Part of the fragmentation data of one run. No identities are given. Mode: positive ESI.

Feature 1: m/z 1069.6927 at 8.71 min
<323.2507, 3>
<402.2019, 9>
<467.2314, 3>
<471.2202, 3>
<513.2282, 4>
<549.2567, 3>
<550.2602, 4>
<562.2748, 3>
<618.2928, 7>
<626.3162, 5>
<662.4774, 3>
<663.4936, 3>
<729.3552, 3>
<763.5330, 7>
<773.3869, 9>
<774.3917, 5>
<791.5422, 4>
<809.5365, 11>
<810.5641, 5>
<832.5804, 3>
<876.6174, 6>
<877.6304, 4>
<878.6055, 4>
<922.6259, 17>
<923.6248, 7>
<924.6374, 3>
<1025.6604, 5>
<1069.6906, 100>

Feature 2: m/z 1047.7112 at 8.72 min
<120.0793, 63>
<169.1314, 23>
<187.1418, 45>
<188.1462, 22>
<189.1017, 23>
<207.1123, 90>
<208.1121, 24>
<215.1377, 36>
<231.1130, 27>
<235.1075, 39>
<249.1222, 35>
<261.1591, 22>
<300.1345, 49>
<318.1458, 100>
<336.1568, 43>
<389.2184, 23>
<403.2350, 49>
<404.2274, 22>
<417.2104, 31>
<431.2296, 32>
<432.2283, 30>
<447.2001, 48>
<465.2157, 23>
<521.4288, 31>
<550.3048, 23>
<578.2936, 24>
<596.3113, 54>
<597.3073, 31>

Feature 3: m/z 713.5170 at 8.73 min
<107.0882, 4>
<125.0611, 4>
<134.0973, 3>
<156.0958, 3>
<159.0893, 5>
<165.0920, 3>
<188.0798, 4>
<191.1057, 4>
<197.0760, 4>
<205.0994, 4>
<252.1674, 3>
<257.2251, 3>
<265.2448, 6>
<309.2811, 8>
<311.2887, 5>
<319.2229, 3>
<334.3475, 3>
<355.2064, 4>
<365.3604, 3>
<427.2495, 3>
<549.1687, 3>
<571.1653, 3>
<578.4584, 4>
<703.5031, 3>
<709.5161, 4>
<710.4784, 4>
<711.5030, 5>
<713.5167, 100>

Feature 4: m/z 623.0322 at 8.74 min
<247.9320, 3>
<269.9348, 6>
<287.9489, 5>
<289.9446, 8>
<291.9398, 4>
<292.9309, 4>
<311.9467, 5>
<329.9627, 4>
<331.9529, 11>
<333.9509, 4>
<351.9608, 9>
<365.3412, 5>
<373.9637, 5>
<393.9718, 26>
<411.9816, 3>
<413.9745, 14>
<415.9712, 10>
<455.9875, 19>
<457.9845, 7>
<475.9920, 25>
<476.9940, 4>
<477.9900, 33>
<478.9909, 4>
<540.0057, 100>
<541.0084, 14>
<558.0167, 34>
<559.0146, 4>
<623.0325, 86>

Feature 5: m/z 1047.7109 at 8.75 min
<120.0803, 64>
<173.1287, 31>
<174.1293, 17>
<183.1121, 24>
<189.1026, 23>
<201.1216, 29>
<207.1124, 60>
<220.1323, 18>
<231.1110, 21>
<235.1064, 44>
<249.1229, 19>
<300.1344, 36>
<302.1841, 23>
<318.1449, 100>
<336.1568, 45>
<354.1834, 27>
<364.1648, 19>
<389.2148, 58>
<390.2171, 26>
<399.2041, 17>
<417.2144, 49>
<438.4292, 20>
<465.2139, 21>
<536.2882, 26>
<564.2799, 57>
<565.2841, 25>
<582.2922, 75>
<583.2943, 28>

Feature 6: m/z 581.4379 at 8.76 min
<97.0086, 1>
<97.1003, 1>
<109.1003, 1>
<120.0781, 1>
<175.0871, 1>
<191.1072, 1>
<214.0390, 1>
<219.1072, 1>
<219.8748, 1>
<234.1210, 1>
<243.1176, 2>
<247.1738, 1>
<260.2281, 1>
<279.2456, 1>
<282.2740, 2>
<283.2733, 2>
<289.0783, 1>
<296.2616, 1>
<303.1679, 1>
<309.2822, 2>
<311.2935, 1>
<367.3394, 1>
<455.2483, 1>
<477.2802, 1>
<538.2302, 1>
<565.2608, 1>
<578.6633, 1>
<581.4383, 100>

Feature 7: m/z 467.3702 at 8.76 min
<109.0999, 8>
<121.0650, 12>
<150.0498, 6>
<184.8901, 5>
<209.0844, 6>
<239.1246, 7>
<241.9117, 5>
<251.9657, 6>
<257.2305, 6>
<277.0185, 8>
<359.2105, 6>
<467.3698, 100>

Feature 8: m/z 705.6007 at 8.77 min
<97.0989, 2>
<121.0842, 1>
<136.0803, 1>
<143.1035, 4>
<144.1068, 2>
<159.0849, 2>
<167.1388, 2>
<200.1342, 2>
<236.0876, 1>
<237.0862, 1>
<265.0734, 2>
<283.2672, 2>
<297.2911, 2>
<299.0580, 2>
<309.2749, 6>
<311.2984, 2>
<327.2871, 2>
<331.1789, 2>
<337.2519, 2>
<365.3315, 2>
<395.3660, 2>
<548.4401, 2>
<551.3339, 2>
<563.4977, 4>
<568.0125, 2>
<703.3763, 2>
<703.5322, 4>
<705.6007, 100>

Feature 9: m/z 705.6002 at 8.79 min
<95.0874, 3>
<107.9653, 3>
<120.0765, 2>
<123.1144, 3>
<143.1067, 9>
<145.1037, 3>
<156.0200, 4>
<179.1323, 3>
<196.0934, 3>
<199.1048, 3>
<213.9624, 4>
<235.2361, 4>
<243.1649, 3>
<257.2495, 2>
<291.2881, 3>
<295.8574, 3>
<309.2844, 12>
<310.2796, 4>
<311.3042, 3>
<370.7799, 2>
<419.3817, 3>
<481.2551, 2>
<497.2929, 3>
<563.5087, 14>
<564.4976, 7>
<565.5205, 3>
<703.4746, 6>
<705.6013, 100>

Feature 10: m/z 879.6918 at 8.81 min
<110.0596, 1>
<137.0417, 2>
<151.1136, 2>
<179.0691, 1>
<189.1603, 2>
<267.0734, 1>
<283.2623, 12>
<284.2636, 3>
<301.0593, 2>
<309.2783, 8>
<311.2935, 8>
<312.3039, 2>
<314.1334, 2>
<315.3145, 2>
<321.2423, 1>
<323.2603, 2>
<338.3198, 2>
<355.1734, 1>
<391.2256, 1>
<393.1613, 2>
<401.3276, 2>
<423.1052, 1>
<521.2919, 1>
<638.2520, 2>
<780.1049, 1>
<806.4654, 2>
<877.6196, 2>
<879.6877, 100>

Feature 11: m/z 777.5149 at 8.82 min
<154.0989, 2>
<155.0662, 3>
<162.9064, 2>
<163.0765, 3>
<171.1419, 3>
<193.0776, 2>
<195.0816, 2>
<219.1383, 3>
<230.0805, 2>
<235.0312, 2>
<254.0575, 3>
<255.1611, 3>
<269.0142, 2>
<276.2785, 2>
<283.2588, 4>
<309.2773, 3>
<311.2137, 3>
<311.2967, 4>
<312.3022, 4>
<355.0794, 6>
<441.3017, 3>
<493.2326, 4>
<581.1913, 2>
<596.5050, 2>
<714.5662, 2>
<775.5625, 3>
<775.6095, 5>
<777.5109, 100>

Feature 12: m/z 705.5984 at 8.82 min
<95.0898, 2>
<100.0840, 3>
<107.0826, 3>
<152.0787, 3>
<159.0910, 3>
<183.1013, 3>
<187.1367, 2>
<215.1759, 3>
<231.2294, 2>
<239.2355, 2>
<255.0351, 2>
<268.2562, 2>
<275.1981, 2>
<283.2726, 4>
<295.2848, 2>
<309.2739, 7>
<311.2974, 3>
<312.2976, 3>
<327.2945, 2>
<369.1201, 2>
<453.3407, 2>
<506.3177, 2>
<563.5045, 11>
<564.5104, 4>
<684.9852, 3>
<702.5052, 4>
<703.4979, 9>
<705.6001, 100>

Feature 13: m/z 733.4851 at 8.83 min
<123.1014, 1>
<143.0366, 1>
<143.1045, 1>
<164.0809, 3>
<181.0897, 1>
<185.0875, 1>
<206.9258, 1>
<282.2159, 1>
<283.2598, 1>
<292.3016, 1>
<302.1767, 1>
<311.2904, 3>
<312.2978, 2>
<313.3099, 1>
<344.1339, 1>
<352.1141, 1>
<355.3152, 1>
<409.1530, 1>
<429.3737, 1>
<431.3559, 1>
<449.2184, 1>
<597.4383, 1>
<690.4886, 1>
<715.5837, 1>
<729.5405, 1>
<730.5321, 1>
<731.3804, 1>
<733.4856, 100>

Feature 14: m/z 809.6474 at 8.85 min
<97.0418, 2>
<105.0695, 1>
<135.0859, 1>
<157.0948, 1>
<183.0641, 1>
<201.1582, 1>
<202.0694, 1>
<203.1775, 1>
<233.0855, 1>
<246.8394, 1>
<261.2022, 1>
<283.2668, 2>
<284.2559, 2>
<293.1277, 1>
<297.0955, 1>
<303.2317, 1>
<309.2765, 2>
<311.2849, 1>
<312.2938, 3>
<353.3391, 3>
<358.2024, 1>
<409.3716, 1>
<440.1577, 1>
<448.3047, 1>
<807.5276, 1>
<807.5796, 1>
<807.6195, 1>
<809.6488, 100>

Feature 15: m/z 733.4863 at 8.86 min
<97.0991, 7>
<111.0794, 8>
<120.0799, 10>
<121.0854, 6>
<147.1086, 5>
<149.1346, 7>
<156.0985, 5>
<164.0827, 6>
<166.0991, 5>
<171.1302, 11>
<173.0839, 6>
<179.1139, 5>
<196.1263, 5>
<199.1093, 5>
<203.0758, 10>
<230.0453, 5>
<311.2881, 8>
<355.1179, 5>
<369.1552, 5>
<423.3745, 5>
<550.4900, 10>
<556.3537, 5>
<564.2778, 5>
<568.4919, 6>
<589.5219, 5>
<669.4181, 5>
<731.6070, 6>
<733.4879, 100>

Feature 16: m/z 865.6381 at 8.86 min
<105.0595, 6>
<131.0655, 6>
<146.0853, 5>
<174.0401, 6>
<181.0243, 4>
<185.0794, 6>
<217.0701, 4>
<225.1447, 4>
<226.1204, 4>
<236.1493, 4>
<265.1315, 4>
<303.2657, 5>
<309.2347, 4>
<309.2714, 13>
<310.2867, 7>
<310.3174, 5>
<316.1960, 4>
<323.2535, 8>
<407.1504, 4>
<449.3383, 4>
<452.0630, 4>
<470.1776, 4>
<695.0405, 5>
<805.6382, 4>
<863.5338, 5>
<863.5913, 5>
<863.7044, 6>
<865.6332, 100>

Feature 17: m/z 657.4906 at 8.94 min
<122.0995, 12>
<125.0990, 8>
<132.0987, 10>
<135.1180, 7>
<154.0821, 7>
<187.0287, 10>
<189.1153, 7>
<201.0624, 9>
<203.1232, 7>
<223.0777, 6>
<283.2646, 14>
<297.2831, 8>
<301.3079, 8>
<308.2966, 5>
<311.2891, 7>
<331.1135, 6>
<337.3110, 5>
<399.2382, 8>
<411.3384, 6>
<412.3737, 6>
<433.9811, 6>
<457.3546, 7>
<465.5051, 7>
<529.1637, 7>
<622.5421, 7>
<636.2695, 8>
<655.4714, 40>
<657.4912, 100>

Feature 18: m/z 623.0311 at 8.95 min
<245.9365, 4>
<269.9349, 6>
<274.9348, 4>
<287.9426, 4>
<289.9443, 7>
<290.9265, 4>
<291.9387, 6>
<329.9593, 4>
<331.9546, 12>
<333.9482, 3>
<351.9584, 10>
<352.9380, 3>
<353.9534, 4>
<373.9673, 4>
<393.9698, 25>
<395.9644, 6>
<411.9803, 4>
<413.9773, 15>
<415.9707, 16>
<455.9875, 19>
<457.9866, 4>
<475.9930, 22>
<477.9898, 38>
<540.0060, 100>
<541.0076, 15>
<558.0153, 32>
<559.0186, 3>
<623.0318, 88>

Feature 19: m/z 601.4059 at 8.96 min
<115.9699, 8>
<123.0059, 8>
<125.0866, 8>
<135.1172, 7>
<165.0771, 7>
<165.1103, 27>
<166.0955, 9>
<166.1277, 9>
<167.0930, 9>
<168.0984, 9>
<173.1306, 8>
<189.1028, 8>
<191.9031, 8>
<202.1216, 10>
<219.1386, 7>
<221.1348, 10>
<230.0124, 8>
<241.0947, 7>
<259.1666, 9>
<264.2760, 18>
<266.1777, 7>
<267.1186, 10>
<269.1297, 6>
<295.0934, 6>
<321.2485, 7>
<346.9717, 8>
<599.4463, 7>
<601.4102, 100>

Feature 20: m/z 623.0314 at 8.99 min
<245.9351, 5>
<247.9314, 5>
<269.9368, 8>
<287.9485, 5>
<289.9433, 10>
<290.9260, 6>
<291.9399, 4>
<292.9240, 4>
<329.9561, 4>
<331.9538, 16>
<333.9507, 6>
<351.9595, 9>
<353.9516, 5>
<373.9657, 8>
<393.9703, 31>
<395.9665, 4>
<413.9753, 20>
<415.9706, 17>
<455.9876, 21>
<457.9840, 7>
<475.9926, 26>
<477.9880, 45>
<478.9895, 6>
<540.0051, 100>
<541.0073, 10>
<558.0165, 37>
<559.0177, 7>
<623.0302, 93>

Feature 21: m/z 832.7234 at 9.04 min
<113.0358, 8>
<171.1116, 7>
<215.1266, 7>
<227.0576, 6>
<255.1190, 6>
<279.0794, 7>
<283.2629, 87>
<284.2622, 17>
<298.2421, 6>
<303.1270, 7>
<306.1407, 10>
<309.2776, 40>
<310.2845, 8>
<311.2926, 100>
<312.2904, 24>
<327.2907, 13>
<337.3078, 6>
<338.3055, 6>
<411.3676, 7>
<547.4402, 8>
<552.4968, 9>
<560.2980, 6>
<582.8237, 7>
<646.4675, 7>
<822.5076, 7>
<828.5822, 19>
<829.5815, 6>
<832.7181, 21>

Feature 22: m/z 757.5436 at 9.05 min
<107.0839, 2>
<134.0942, 2>
<142.0280, 2>
<163.0738, 2>
<169.1237, 2>
<171.1162, 2>
<171.1394, 4>
<172.1410, 2>
<221.1397, 2>
<244.1921, 1>
<256.1617, 2>
<262.2482, 2>
<270.1150, 1>
<281.2500, 2>
<283.2596, 4>
<284.2669, 3>
<285.2740, 3>
<299.0659, 3>
<304.2145, 3>
<311.3127, 2>
<314.2505, 2>
<337.2742, 2>
<397.3117, 2>
<430.2537, 2>
<754.5509, 3>
<755.5794, 3>
<755.7822, 1>
<757.5446, 100>

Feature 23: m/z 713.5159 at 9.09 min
<157.0949, 2>
<172.1356, 2>
<175.1511, 1>
<184.8878, 2>
<187.1070, 2>
<189.1156, 2>
<219.0997, 2>
<219.2070, 2>
<233.0886, 2>
<237.0140, 2>
<256.0928, 2>
<276.1666, 2>
<277.2175, 2>
<278.2186, 2>
<283.2652, 3>
<300.7978, 2>
<307.2661, 2>
<309.2762, 3>
<327.1764, 2>
<331.1714, 2>
<333.1376, 2>
<367.3478, 2>
<431.2184, 2>
<527.1756, 2>
<647.4246, 2>
<676.6494, 2>
<677.4550, 2>
<713.5148, 100>

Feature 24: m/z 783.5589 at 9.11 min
<109.0986, 3>
<120.0857, 4>
<133.0838, 6>
<134.0866, 5>
<145.0991, 3>
<171.1368, 5>
<184.0767, 3>
<188.0762, 8>
<199.1684, 6>
<227.0887, 4>
<262.2523, 13>
<283.2613, 13>
<284.8226, 3>
<300.2877, 7>
<309.2755, 14>
<310.2776, 4>
<311.2904, 7>
<345.2404, 3>
<365.3407, 4>
<367.3577, 95>
<368.3616, 25>
<369.3625, 5>
<379.2897, 3>
<544.5154, 4>
<590.4334, 3>
<742.5352, 3>
<781.5859, 4>
<783.5579, 100>

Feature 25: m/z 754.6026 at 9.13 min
<133.0856, 7>
<163.0697, 2>
<177.1143, 2>
<283.2757, 3>
<323.2616, 3>
<367.3564, 100>
<368.3588, 36>
<369.3648, 8>
<411.3596, 2>
<751.5876, 5>
<752.9963, 2>

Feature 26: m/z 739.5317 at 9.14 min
<109.0998, 2>
<137.1292, 1>
<167.0625, 2>
<171.1405, 2>
<172.1421, 1>
<173.1117, 1>
<177.1114, 3>
<177.1569, 1>
<240.2399, 2>
<250.2478, 3>
<262.2499, 6>
<263.2530, 2>
<309.2837, 1>
<321.3116, 1>
<349.2018, 1>
<367.3572, 52>
<368.3603, 16>
<369.3596, 2>
<393.3648, 3>
<562.5117, 1>
<693.4773, 1>
<693.5553, 2>
<720.6646, 2>
<735.6465, 2>
<736.6486, 1>
<737.5427, 2>
<737.6493, 2>
<739.5379, 100>

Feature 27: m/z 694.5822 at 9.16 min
<137.1284, 9>
<154.0690, 6>
<157.0193, 6>
<160.9813, 8>
<171.1396, 7>
<184.8920, 10>
<190.8955, 9>
<200.1968, 7>
<223.1100, 6>
<283.1355, 7>
<284.1015, 8>
<309.2927, 22>
<310.2890, 19>
<327.1577, 9>
<367.3548, 100>
<368.3491, 22>
<369.3701, 7>
<371.9370, 7>
<393.3645, 30>
<394.3898, 20>
<399.2364, 7>
<469.3324, 10>
<481.4172, 7>
<525.2853, 8>
<536.2770, 7>
<577.5441, 7>
<667.4221, 7>
<692.4811, 6>

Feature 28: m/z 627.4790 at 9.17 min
<287.1513, 1>
<368.3589, 1>
<624.0359, 2>
<625.4655, 13>
<627.4808, 100>

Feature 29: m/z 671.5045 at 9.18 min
<107.0879, 2>
<109.0986, 1>
<171.1322, 1>
<230.1727, 1>
<234.1281, 2>
<239.1750, 1>
<254.1967, 1>
<261.2133, 2>
<275.2020, 1>
<279.1820, 1>
<281.2731, 1>
<283.2672, 2>
<291.2379, 1>
<299.3126, 1>
<306.2131, 2>
<309.2800, 2>
<333.1989, 1>
<362.0254, 1>
<366.3528, 2>
<367.3645, 2>
<393.4538, 1>
<552.4875, 2>
<566.5191, 1>
<605.4919, 1>
<610.5076, 1>
<628.5258, 1>
<669.5041, 17>
<671.5098, 100>

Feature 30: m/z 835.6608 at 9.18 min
<135.1181, 1>
<153.1310, 1>
<160.0194, 2>
<175.1324, 2>
<183.1375, 1>
<185.1569, 1>
<199.1677, 1>
<221.0822, 1>
<224.0702, 1>
<235.1074, 2>
<235.1710, 1>
<263.1338, 1>
<281.0433, 1>
<295.1641, 1>
<306.0875, 1>
<309.2806, 3>
<310.2785, 2>
<311.2928, 4>
<312.2962, 2>
<313.1617, 1>
<323.2509, 2>
<355.0899, 1>
<369.2968, 1>
<377.3547, 1>
<547.4603, 2>
<583.3599, 1>
<772.6333, 1>
<835.6659, 100>

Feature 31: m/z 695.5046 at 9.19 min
<133.0990, 5>
<135.0863, 4>
<159.1180, 5>
<163.0772, 9>
<180.1221, 5>
<190.8879, 4>
<192.0905, 6>
<228.1496, 4>
<245.1507, 5>
<247.1386, 4>
<309.2790, 6>
<310.2736, 5>
<311.2991, 9>
<312.3003, 6>
<345.3182, 5>
<367.3586, 11>
<393.3676, 10>
<395.3704, 4>
<419.2241, 4>
<468.3298, 4>
<523.3647, 4>
<527.3333, 4>
<529.3839, 4>
<543.4755, 5>
<577.4998, 6>
<595.4639, 4>
<693.5734, 6>
<695.5052, 100>

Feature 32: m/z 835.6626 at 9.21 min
<113.0294, 1>
<134.0963, 1>
<171.1161, 1>
<181.0462, 1>
<190.1124, 1>
<192.1139, 1>
<194.0759, 1>
<218.9191, 1>
<221.0716, 1>
<221.1620, 1>
<241.1779, 1>
<249.2553, 1>
<255.1253, 1>
<283.2675, 1>
<309.2774, 4>
<310.2835, 2>
<311.2931, 4>
<312.2953, 1>
<328.2805, 1>
<349.1964, 1>
<386.7120, 1>
<549.4990, 1>
<609.4747, 1>
<635.1874, 1>
<671.4855, 1>
<712.5943, 1>
<833.5947, 1>
<835.6629, 100>

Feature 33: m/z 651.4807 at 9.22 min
<108.0547, 2>
<120.0875, 1>
<163.0718, 2>
<169.0457, 1>
<187.1411, 1>
<188.0322, 2>
<210.9948, 1>
<215.0936, 2>
<224.1165, 2>
<236.1031, 1>
<237.0065, 1>
<279.1734, 2>
<279.2319, 2>
<307.2334, 1>
<309.2714, 2>
<321.2498, 1>
<367.3423, 2>
<369.2117, 1>
<375.1212, 2>
<375.3546, 1>
<423.1254, 1>
<437.2611, 2>
<482.2763, 2>
<507.3745, 2>
<510.4644, 2>
<570.3808, 2>
<631.4236, 1>
<651.4807, 100>

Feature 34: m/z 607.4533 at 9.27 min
<109.0990, 4>
<117.0824, 4>
<187.1129, 3>
<190.8997, 4>
<215.1502, 4>
<223.1122, 4>
<283.2627, 4>
<292.1625, 3>
<299.1741, 4>
<311.2842, 6>
<316.8337, 3>
<317.0974, 3>
<327.3437, 4>
<345.3102, 3>
<396.3845, 3>
<419.3012, 3>
<430.2773, 3>
<443.2589, 3>
<510.4936, 3>
<575.5259, 4>
<605.4410, 5>
<607.4551, 100>

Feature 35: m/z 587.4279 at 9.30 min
<109.1045, 5>
<118.0846, 4>
<156.0981, 9>
<185.1160, 5>
<217.1046, 4>
<223.1344, 4>
<243.1182, 4>
<247.9549, 4>
<260.9319, 6>
<318.1775, 6>
<391.2539, 4>
<511.3182, 5>
<534.3706, 4>
<539.9963, 5>
<549.4835, 5>
<587.4294, 100>

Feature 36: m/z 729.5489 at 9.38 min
<106.0683, 2>
<125.0620, 2>
<128.0999, 2>
<137.1308, 2>
<162.0762, 2>
<176.0852, 2>
<188.0676, 11>
<190.0451, 2>
<209.0809, 2>
<221.0907, 2>
<252.2688, 3>
<269.0269, 2>
<277.1521, 2>
<283.2648, 2>
<298.1229, 2>
<308.2949, 2>
<309.2861, 2>
<311.2943, 4>
<349.0829, 2>
<381.3670, 3>
<382.3811, 3>
<400.1718, 2>
<437.3148, 2>
<586.4735, 2>
<587.4988, 2>
<712.5452, 2>
<727.2045, 2>
<729.5435, 100>

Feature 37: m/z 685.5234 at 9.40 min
<177.1637, 3>
<192.1814, 2>
<200.1079, 2>
<206.9516, 4>
<227.0725, 2>
<252.2705, 3>
<254.2546, 2>
<261.1125, 3>
<264.2702, 11>
<265.2649, 4>
<282.2776, 15>
<283.2874, 4>
<300.2870, 14>
<310.2874, 2>
<331.1743, 3>
<335.2073, 3>
<381.3716, 4>
<382.3722, 3>
<533.4136, 2>
<585.4641, 2>
<603.4845, 2>
<616.5825, 3>
<629.1553, 2>
<649.6205, 2>
<666.6248, 5>
<667.6367, 4>
<682.5777, 2>
<685.5214, 100>

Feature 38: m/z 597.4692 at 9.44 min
<97.0754, 6>
<126.0684, 4>
<156.1012, 4>
<180.8698, 5>
<193.1063, 5>
<209.9948, 4>
<215.1390, 6>
<217.0934, 6>
<249.1790, 5>
<280.2773, 4>
<283.3038, 4>
<296.2834, 4>
<299.2979, 5>
<309.3319, 4>
<310.3123, 44>
<311.3143, 34>
<321.2421, 6>
<327.3379, 15>
<328.3389, 16>
<351.0522, 4>
<356.3840, 4>
<372.9993, 5>
<595.4573, 43>
<597.4706, 100>

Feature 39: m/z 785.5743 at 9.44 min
<101.0633, 9>
<123.1110, 7>
<133.9789, 8>
<186.0813, 8>
<190.0357, 6>
<199.1678, 11>
<211.0859, 6>
<225.0365, 6>
<225.1781, 6>
<230.0889, 8>
<241.1045, 7>
<262.2556, 10>
<265.2492, 7>
<283.2641, 50>
<284.2701, 18>
<299.2517, 7>
<309.2832, 38>
<310.2855, 6>
<311.2541, 9>
<311.2918, 31>
<312.2934, 9>
<316.9590, 6>
<475.1678, 6>
<596.4753, 6>
<782.6050, 17>
<783.5491, 12>
<783.6010, 7>
<785.5751, 100>

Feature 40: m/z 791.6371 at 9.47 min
<124.0865, 1>
<154.0858, 1>
<161.0182, 1>
<168.1089, 1>
<199.1657, 3>
<211.0869, 1>
<246.1821, 1>
<259.2173, 1>
<283.2641, 8>
<284.2630, 2>
<297.2471, 2>
<309.2785, 3>
<311.2874, 3>
<312.2967, 2>
<367.3534, 2>
<504.9964, 1>
<507.3714, 1>
<520.1501, 1>
<751.6063, 1>
<770.5349, 2>
<787.6439, 1>
<788.6848, 1>
<789.4964, 1>
<789.5496, 2>
<789.6060, 2>
<789.6886, 2>
<789.7328, 1>
<791.6404, 100>

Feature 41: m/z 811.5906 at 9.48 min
<105.0653, 4>
<152.0544, 4>
<163.0693, 4>
<185.0962, 3>
<190.9031, 7>
<199.1682, 14>
<207.0255, 4>
<248.8539, 3>
<255.2233, 3>
<260.2323, 4>
<309.2798, 22>
<311.2966, 7>
<312.2940, 4>
<337.3059, 3>
<429.2882, 4>
<445.2812, 4>
<465.2494, 4>
<475.4485, 3>
<487.3113, 5>
<587.4738, 3>
<641.4627, 4>
<675.5795, 3>
<677.5225, 5>
<807.6486, 4>
<808.6429, 5>
<809.5559, 3>
<809.6552, 5>
<811.5857, 100>

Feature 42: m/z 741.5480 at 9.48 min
<157.0769, 5>
<159.1161, 6>
<170.0318, 6>
<176.0703, 12>
<199.1650, 6>
<225.1067, 5>
<237.0534, 5>
<245.1923, 6>
<261.1462, 5>
<279.1093, 6>
<283.1722, 8>
<283.2652, 67>
<284.2603, 15>
<289.1696, 7>
<303.2394, 5>
<307.2690, 5>
<309.2916, 6>
<311.2534, 5>
<311.2931, 64>
<312.2987, 16>
<337.2551, 7>
<347.3028, 7>
<380.2735, 6>
<389.1942, 6>
<501.5230, 6>
<738.5071, 9>
<738.5490, 9>
<741.5473, 100>

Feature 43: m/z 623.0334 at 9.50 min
<269.9348, 7>
<274.9291, 7>
<287.9478, 7>
<289.9406, 7>
<291.9359, 5>
<292.9219, 7>
<311.9480, 5>
<329.9584, 6>
<331.9540, 31>
<333.9447, 7>
<349.9606, 6>
<351.9563, 15>
<352.9444, 8>
<393.9713, 24>
<395.9663, 6>
<413.9763, 20>
<415.9683, 12>
<416.9577, 7>
<455.9907, 19>
<457.9817, 10>
<475.9932, 31>
<477.9891, 44>
<478.9867, 8>
<495.9991, 6>
<540.0052, 100>
<541.0076, 13>
<558.0162, 36>
<623.0293, 83>

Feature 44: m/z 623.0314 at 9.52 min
<245.9321, 4>
<269.9402, 4>
<274.9321, 5>
<287.9484, 5>
<289.9471, 5>
<290.9218, 5>
<331.9535, 12>
<333.9493, 6>
<351.9577, 5>
<353.9577, 7>
<354.9380, 5>
<371.9712, 5>
<373.9639, 5>
<391.9733, 4>
<393.9711, 22>
<394.9677, 5>
<413.9773, 13>
<415.9707, 15>
<455.9899, 25>
<457.9827, 6>
<475.9956, 22>
<477.9895, 38>
<478.9929, 4>
<540.0064, 100>
<541.0071, 11>
<558.0151, 26>
<559.0178, 6>
<623.0303, 77>

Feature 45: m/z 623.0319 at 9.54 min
<125.9918, 4>
<245.9369, 4>
<274.9294, 4>
<287.9466, 10>
<289.9430, 7>
<290.9267, 4>
<291.9370, 5>
<309.9499, 5>
<329.9615, 7>
<331.9520, 11>
<349.9649, 5>
<351.9581, 10>
<353.9559, 8>
<373.9693, 5>
<393.9708, 31>
<395.9633, 7>
<413.9795, 14>
<415.9729, 18>
<416.9582, 5>
<455.9878, 22>
<457.9793, 8>
<475.9918, 20>
<477.9904, 42>
<478.9940, 6>
<540.0074, 100>
<541.0075, 8>
<558.0160, 34>
<623.0320, 75>

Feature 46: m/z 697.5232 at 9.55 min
<123.0803, 5>
<124.0831, 5>
<190.8975, 12>
<221.1314, 7>
<225.1526, 5>
<250.0283, 6>
<297.1758, 6>
<309.2703, 5>
<311.2972, 9>
<332.8885, 6>
<347.1440, 5>
<397.3932, 5>
<400.0081, 6>
<461.1646, 6>
<559.4821, 6>
<595.5745, 6>
<697.5154, 100>

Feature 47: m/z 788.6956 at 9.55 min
<137.0938, 6>
<149.0914, 7>
<152.0586, 6>
<177.0075, 5>
<203.1748, 5>
<215.1451, 4>
<242.0199, 4>
<275.1642, 4>
<283.2264, 5>
<306.0556, 4>
<309.2780, 100>
<310.2764, 11>
<311.2902, 67>
<312.2937, 28>
<320.2582, 4>
<403.4016, 4>
<430.2098, 4>
<479.2110, 4>
<530.6407, 4>
<553.4683, 6>
<623.2898, 4>
<626.4267, 4>
<628.4455, 4>
<645.5735, 5>
<686.0339, 4>
<785.5701, 8>
<786.6063, 5>
<788.6902, 7>

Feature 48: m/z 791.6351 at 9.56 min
<132.1021, 1>
<282.2863, 1>
<309.2744, 1>
<310.2780, 1>
<311.2955, 1>
<312.2956, 1>
<478.0312, 1>
<603.4827, 1>
<789.6021, 1>
<791.6350, 100>

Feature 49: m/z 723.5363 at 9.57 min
<101.0709, 4>
<119.0742, 3>
<137.0587, 3>
<150.1296, 3>
<163.1447, 4>
<190.1674, 3>
<198.1372, 3>
<199.0784, 3>
<199.1668, 5>
<200.1774, 3>
<259.0818, 3>
<280.1192, 3>
<284.8120, 2>
<289.2449, 4>
<310.3068, 4>
<311.2950, 4>
<327.3293, 4>
<395.3162, 3>
<406.2419, 3>
<454.4010, 3>
<496.2715, 4>
<685.4519, 3>
<685.5424, 3>
<720.6044, 3>
<721.4548, 3>
<721.5014, 3>
<721.5883, 16>
<723.5350, 100>

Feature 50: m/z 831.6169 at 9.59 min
<131.0664, 2>
<137.0477, 3>
<177.1068, 2>
<189.1215, 3>
<206.0644, 2>
<213.0623, 2>
<215.1166, 2>
<295.1177, 2>
<296.2569, 2>
<309.2807, 2>
<311.2939, 5>
<332.3331, 2>
<347.3036, 2>
<355.1593, 2>
<395.4075, 4>
<396.3859, 3>
<436.1324, 2>
<454.3434, 2>
<481.3819, 2>
<611.4501, 2>
<624.2141, 2>
<709.0403, 2>
<717.4764, 2>
<747.0169, 2>
<809.6512, 2>
<828.1044, 2>
<829.6036, 2>
<831.6111, 100>

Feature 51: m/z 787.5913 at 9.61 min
<95.0849, 1>
<97.0266, 2>
<137.1346, 2>
<174.0380, 1>
<184.0794, 1>
<189.1658, 1>
<227.2014, 2>
<236.1701, 1>
<250.0831, 1>
<257.1351, 1>
<276.2017, 1>
<283.2628, 2>
<309.2779, 19>
<310.2738, 2>
<311.2910, 9>
<312.2906, 3>
<313.2995, 1>
<330.8437, 1>
<335.1138, 1>
<395.3855, 2>
<396.3872, 7>
<397.3881, 1>
<562.2026, 1>
<738.5019, 1>
<784.6236, 1>
<785.4542, 1>
<785.5420, 1>
<787.5862, 100>

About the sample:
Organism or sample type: Actinomycetes
Dataset: T ISH SEVEN STRAIN MODELLING
